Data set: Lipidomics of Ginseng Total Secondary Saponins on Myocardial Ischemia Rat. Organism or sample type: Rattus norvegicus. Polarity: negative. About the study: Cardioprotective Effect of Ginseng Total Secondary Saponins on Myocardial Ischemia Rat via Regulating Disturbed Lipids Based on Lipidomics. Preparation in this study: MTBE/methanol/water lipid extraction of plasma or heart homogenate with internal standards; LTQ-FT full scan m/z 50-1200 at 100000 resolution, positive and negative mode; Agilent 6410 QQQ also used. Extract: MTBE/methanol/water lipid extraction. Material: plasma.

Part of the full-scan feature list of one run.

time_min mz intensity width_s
3.30 723.503 2.1e4 7
3.40 836.588 2.6e4 4
3.50 949.673 7.5e3 7
4.99 453.286 8.2e3 4
5.04 453.287 1.3e4 10
5.70 815.568 1.3e5 5
5.70 453.286 3.3e4 12
5.70 407.281 1.7e4 5
5.70 851.545 1.7e4 5
5.70 837.550 1.6e4 5
5.70 475.269 1.2e4 5
5.70 799.574 1.0e4 11
5.70 701.464 8.3e3 5
6.99 512.300 1.8e4 8
7.10 586.316 1.2e4 7
7.19 562.316 1.2e4 8
7.30 538.316 7.2e4 9
7.34 538.308 9.1e3 10
7.47 565.335 6.0e4 7
7.47 1083.667 1.3e4 5
7.47 581.322 9.9e3 7
7.49 504.310 1.5e4 7
7.50 1108.672 8.2e3 7
7.52 741.497 1.2e4 15
7.54 526.316 2.6e4 7
7.60 853.579 1.6e4 14
7.60 680.319 1.4e4 7
7.61 612.331 2.6e5 5
7.61 581.321 1.2e4 13
7.63 632.318 3.7e4 13
7.63 552.310 8.0e3 7
7.65 504.310 3.0e4 9
7.65 1155.666 9.1e3 6
7.67 564.331 9.3e5 9
7.67 1083.665 1.1e5 6
7.67 723.503 4.1e4 10
7.67 837.591 9.3e3 11
7.67 554.302 7.7e3 7
7.69 1107.665 1.7e5 6
7.69 1131.664 7.0e4 9
7.70 588.330 1.7e6 9
7.70 528.310 2.6e4 4
7.74 656.318 3.2e4 10
7.74 605.321 1.5e4 10
7.74 578.302 1.2e4 7
7.76 826.559 2.0e4 15
7.76 1019.614 1.5e4 5
7.76 995.613 1.1e4 7
7.77 740.493 3.9e4 17
7.77 713.474 3.8e4 36
7.77 853.578 1.9e4 16
7.77 500.279 1.8e4 7
7.77 791.491 7.2e3 18
7.83 1059.666 2.6e4 8
7.85 1035.666 1.3e5 5
7.85 1103.654 1.4e4 5
7.87 540.331 6.7e5 8
7.90 614.347 3.1e4 7
7.97 820.518 1.1e4 10
8.01 558.324 8.1e3 17
8.03 541.324 8.1e3 8
8.05 540.344 8.6e3 6
8.06 1035.662 7.6e5 8
8.06 1103.652 4.1e4 10
8.06 540.300 9.5e3 9
8.08 723.503 3.9e4 13
8.08 1085.679 1.3e4 7
8.10 540.330 2.2e6 9
8.10 517.831 2.7e4 7
8.10 1052.653 1.5e4 13
8.10 530.302 1.5e4 14
8.10 837.591 1.0e4 13
8.11 480.310 5.6e4 9
8.11 557.321 3.4e4 17
8.11 1104.655 2.4e4 10
8.13 1025.635 8.6e3 14
8.15 608.318 6.7e4 17
8.15 452.279 1.1e4 7
8.17 947.612 3.2e4 7
8.17 1061.680 3.2e4 7
8.18 590.346 2.0e4 15
8.20 614.346 9.2e3 7
8.31 740.493 3.7e4 23
8.31 853.578 1.7e4 22
8.35 713.474 3.9e4 23
8.37 1087.699 9.4e4 7
8.37 634.334 7.2e4 9
8.37 583.337 3.0e4 9
8.37 506.326 2.0e4 11
8.37 1155.687 7.6e3 7
8.37 696.305 7.1e3 10
8.38 566.346 1.1e6 9
8.38 826.559 1.8e4 21
8.38 556.318 1.3e4 9
8.40 854.582 7.9e3 21
8.42 1047.703 1.3e4 5
8.44 526.352 5.2e4 5
8.46 524.337 1.6e4 8
8.46 478.295 9.4e3 7
8.49 616.363 2.0e4 7
8.60 554.347 1.6e5 8
8.60 622.334 1.4e4 8
8.60 571.337 7.2e3 5
8.64 592.363 4.6e4 7
8.69 552.368 5.1e4 8
8.71 599.321 1.2e4 8
8.88 740.494 3.5e4 15
8.89 568.340 1.6e4 4
8.89 558.334 1.3e4 8
8.89 704.337 7.5e3 16
8.91 715.471 1.3e4 9
8.91 1159.718 1.2e4 5
8.91 509.345 8.2e3 8
8.91 698.321 7.2e3 9
8.93 568.362 1.1e6 9
8.93 1091.730 1.1e5 5
8.93 826.559 1.8e4 16
8.97 853.578 1.5e4 16
9.02 480.310 1.5e4 5
9.08 698.320 7.6e3 16
9.10 1108.717 1.0e4 11
9.11 568.350 5.4e4 7
9.13 1091.726 5.7e5 8
9.13 724.507 2.1e4 11
9.13 545.864 1.3e4 8
9.16 568.361 3.1e6 10
9.16 508.341 9.1e4 12
9.16 1091.689 3.0e4 8
9.16 1159.716 2.7e4 11
9.18 723.503 5.5e4 11
9.18 558.333 2.0e4 14
9.20 568.351 6.5e4 5
9.20 1081.699 8.4e3 11
9.21 636.349 7.9e4 16
9.21 585.352 3.5e4 16
9.23 1003.675 7.0e4 6
9.23 480.310 6.8e4 5
9.23 480.303 1.0e4 5
9.25 713.474 5.9e4 10
9.25 826.559 2.6e4 9
9.25 791.491 7.5e3 9
9.25 600.390 7.4e3 8
9.27 740.493 4.8e4 11
9.27 853.578 2.6e4 10
9.30 1117.746 7.4e3 5
9.32 594.378 1.3e5 8
9.34 662.366 9.3e3 7
9.49 554.383 2.2e4 7
9.52 552.368 7.8e3 8
9.63 582.379 4.8e4 8
9.81 740.493 7.7e4 11
9.81 853.578 4.4e4 10
9.81 713.474 4.0e4 9
9.81 723.503 3.9e4 8
9.81 836.588 2.9e4 11
9.81 826.559 2.6e4 9
10.07 596.394 4.0e4 7
10.18 622.410 1.6e4 5
10.23 740.493 6.9e4 7
10.23 713.474 4.3e4 7
10.23 853.578 3.7e4 7
10.23 465.302 2.5e4 5
10.23 826.559 2.4e4 7
10.23 828.555 7.1e3 7
10.27 465.305 7.5e4 7
10.29 533.293 1.0e4 7
10.32 712.398 2.1e4 7
10.32 775.393 1.1e4 5
10.32 758.403 9.6e3 7
10.34 776.414 5.3e4 8
10.34 766.385 2.7e4 8
10.34 844.402 2.3e4 4
10.34 793.404 1.6e4 7
10.36 730.408 1.4e4 9
10.36 540.272 1.3e4 7
10.36 582.415 1.1e4 7
10.41 740.493 7.5e4 8
10.41 713.474 3.9e4 8
10.41 853.578 3.8e4 7
10.41 826.559 2.3e4 8
10.51 750.389 6.2e4 5
10.51 714.413 5.2e4 5
10.51 760.418 3.9e4 5
10.51 777.409 3.6e4 5
10.52 828.406 2.6e4 4
10.52 536.342 8.3e3 8
10.60 744.423 5.7e5 5
10.60 698.418 3.8e5 5
10.60 734.395 3.1e5 5
10.60 761.414 8.1e4 5
10.60 812.412 5.2e4 7
10.60 783.435 1.4e4 5
10.74 551.360 3.6e4 7
10.80 624.426 2.6e4 5
10.87 650.441 2.8e4 7
10.94 923.508 1.5e4 11
10.98 740.493 6.5e4 10
10.98 715.471 1.2e4 15
10.98 827.562 8.6e3 12
11.00 853.578 2.2e4 11
11.03 762.427 1.0e4 4
11.11 621.402 9.6e3 5
11.13 638.441 8.3e3 5
11.29 879.478 1.0e4 4
11.29 714.413 8.3e3 4
11.31 579.391 2.8e5 5
11.31 647.379 1.2e4 7
11.34 605.407 1.3e4 7
11.42 652.457 3.6e4 5
11.43 678.472 8.7e3 5
11.58 564.345 2.7e4 5
11.65 761.546 1.3e4 3
11.73 719.535 2.7e4 5
11.73 723.504 2.3e4 29
11.74 531.351 4.3e4 5
11.74 738.509 4.1e4 5
11.74 831.504 2.0e4 5
11.74 830.499 1.4e4 5
11.74 709.506 1.2e4 4
11.74 574.452 1.0e4 5
11.74 855.504 1.0e4 4
11.74 564.345 9.0e3 4
11.76 607.422 3.8e5 4
11.76 939.644 3.0e4 9
11.76 675.410 2.8e4 4
11.76 819.567 1.3e4 3
11.76 723.419 1.2e4 5
11.76 665.381 1.2e4 4
11.76 629.404 9.7e3 3
11.76 530.355 9.3e3 4
11.76 750.438 8.2e3 4
11.76 725.435 8.1e3 4
11.76 479.357 7.2e3 5
11.78 745.550 2.5e5 5
11.78 735.522 6.7e4 4
11.78 857.520 5.4e4 5
11.78 714.509 2.7e4 4
11.78 685.530 8.3e3 5
11.80 826.559 1.9e5 9
11.80 740.493 1.8e5 12
11.80 853.578 1.2e5 11
11.80 813.539 2.4e4 5
11.80 762.541 1.9e4 5
11.80 824.546 1.5e4 5
11.80 966.664 1.3e4 10
11.80 764.524 1.2e4 5
11.80 627.410 1.2e4 20
11.80 803.510 7.4e3 7
11.82 713.474 2.0e5 16
11.82 836.588 2.9e4 16
11.84 600.391 1.4e4 19
11.85 898.562 5.4e4 5
11.85 881.520 5.0e4 5
11.89 848.546 1.7e4 8
11.91 798.531 1.6e4 4
11.96 733.551 3.8e4 5
11.96 774.530 3.3e4 5
11.96 942.550 1.7e4 5
11.96 864.533 1.2e4 5
11.98 857.518 6.8e5 5
11.98 874.561 3.7e5 5
11.98 925.508 2.5e4 4
11.98 428.760 2.5e4 5
11.98 437.281 1.4e4 5
11.98 891.552 1.2e4 5
11.98 836.546 9.8e3 4
11.98 900.578 8.4e3 4
12.02 833.519 2.6e5 5
12.02 824.546 4.2e4 9
12.02 901.507 1.2e4 5
12.02 416.759 9.2e3 5
12.04 800.546 9.5e4 7
12.04 867.552 1.6e4 5
12.04 763.562 1.5e4 5
12.05 883.535 7.7e4 7
12.09 826.560 9.3e5 4
12.09 859.536 8.2e4 7
12.09 894.549 3.8e4 4
12.09 413.280 3.0e4 3
12.09 816.533 2.3e4 4
12.09 843.551 1.8e4 4
12.09 766.540 1.4e4 5
12.09 413.285 7.4e3 4
12.11 812.546 2.0e4 5
12.13 918.550 3.6e4 9
12.13 868.555 8.8e3 7
12.15 850.560 2.2e6 5
12.15 425.280 6.6e4 6
12.15 788.546 3.9e4 7
12.15 840.533 2.7e4 7
12.15 425.286 2.0e4 5
12.18 747.566 1.8e6 6
12.18 687.545 4.3e4 7
12.18 871.535 2.1e4 6
12.20 815.554 3.9e4 7
12.20 635.453 1.5e4 5
12.20 849.614 8.0e3 6
12.21 909.551 1.4e5 4
12.21 876.577 9.1e4 5
12.21 750.529 2.2e4 4
12.21 764.556 1.9e4 7
12.21 737.537 1.7e4 8
12.21 847.535 8.3e3 5
12.23 773.581 1.1e5 4
12.23 762.508 5.4e4 4
12.23 814.561 9.8e3 4
12.23 600.390 9.0e3 5
12.25 776.545 4.1e4 5
12.27 852.576 1.7e5 13
12.27 894.548 5.2e4 4
12.27 766.540 3.1e4 5
12.27 816.532 2.7e4 5
12.27 413.285 2.5e4 5
12.27 843.551 2.0e4 5
12.28 826.560 3.0e6 5
12.28 413.280 7.8e4 5
12.30 835.535 2.8e4 5
12.30 911.567 2.6e4 5
12.30 749.583 2.1e4 5
12.30 443.283 1.4e4 4
12.32 885.549 3.1e6 6
12.32 442.775 9.0e4 5
12.32 864.575 8.1e3 5
12.32 886.604 7.7e3 5
12.33 802.560 2.6e6 7
12.33 401.280 8.0e4 7
12.33 792.533 2.5e4 9
12.33 401.285 2.2e4 7
12.33 804.546 1.0e4 5
12.33 794.528 8.1e3 7
12.35 742.540 4.5e4 7
12.37 861.550 2.3e5 6
12.37 802.540 8.2e4 8
12.37 802.583 1.8e4 6
12.37 803.598 7.9e3 7
12.38 870.548 3.4e4 10
12.38 793.536 8.9e3 10
12.40 828.576 9.2e5 6
12.40 414.288 3.2e4 6
12.40 738.509 2.4e4 6
12.40 819.551 2.3e4 9
12.40 810.530 1.9e4 6
12.40 764.545 1.5e4 5
12.40 862.599 9.4e3 6
12.42 896.564 2.0e4 6
12.42 818.548 1.4e4 5
12.42 768.556 8.6e3 5
12.42 761.583 8.4e3 5
12.42 845.567 8.1e3 6
12.43 714.509 6.1e4 5
12.43 746.514 2.8e4 6
12.43 836.584 1.6e4 17
12.43 764.525 1.3e4 4
12.45 887.567 1.4e5 5
12.45 840.576 1.2e5 4
12.45 810.566 1.1e5 4
12.45 713.475 6.0e4 13
12.45 851.629 3.6e4 5
12.45 911.566 1.8e4 4
12.45 772.529 1.7e4 5
12.45 790.561 1.6e4 5
12.47 878.534 2.1e4 4
12.47 878.553 8.1e3 7
12.49 812.582 1.1e5 7
12.49 439.296 5.8e4 6
12.49 740.525 1.4e4 6
12.49 880.572 8.2e3 6
12.50 878.591 1.7e6 6
12.50 946.580 5.9e4 6
12.50 868.563 3.8e4 6
12.50 895.582 2.1e4 7
12.50 439.302 1.5e4 5
12.52 816.576 1.4e5 6
12.52 904.608 9.5e3 6
12.54 838.597 8.4e4 6
12.54 788.582 3.1e4 5
12.54 786.566 1.2e4 4
12.54 864.613 8.5e3 8
12.56 778.560 6.3e5 5
12.56 722.514 6.1e4 5
12.56 913.582 3.8e4 4
12.56 843.584 2.0e4 4
12.56 842.592 1.0e4 5
12.57 775.597 4.4e5 5
12.57 790.539 3.2e4 4
12.57 715.577 1.2e4 4
12.57 814.598 9.8e3 5
12.57 718.540 9.3e3 4
12.59 880.609 1.6e5 4
12.59 402.288 2.9e4 5
12.59 872.564 2.1e4 5
12.59 748.530 1.9e4 7
12.59 794.548 1.5e4 4
12.59 801.613 1.5e4 5
12.61 804.576 7.1e5 6
12.61 922.580 4.3e4 6
12.61 794.571 2.3e4 7
12.61 855.564 1.4e4 4
12.62 854.591 4.2e6 5
12.62 427.296 1.2e5 6
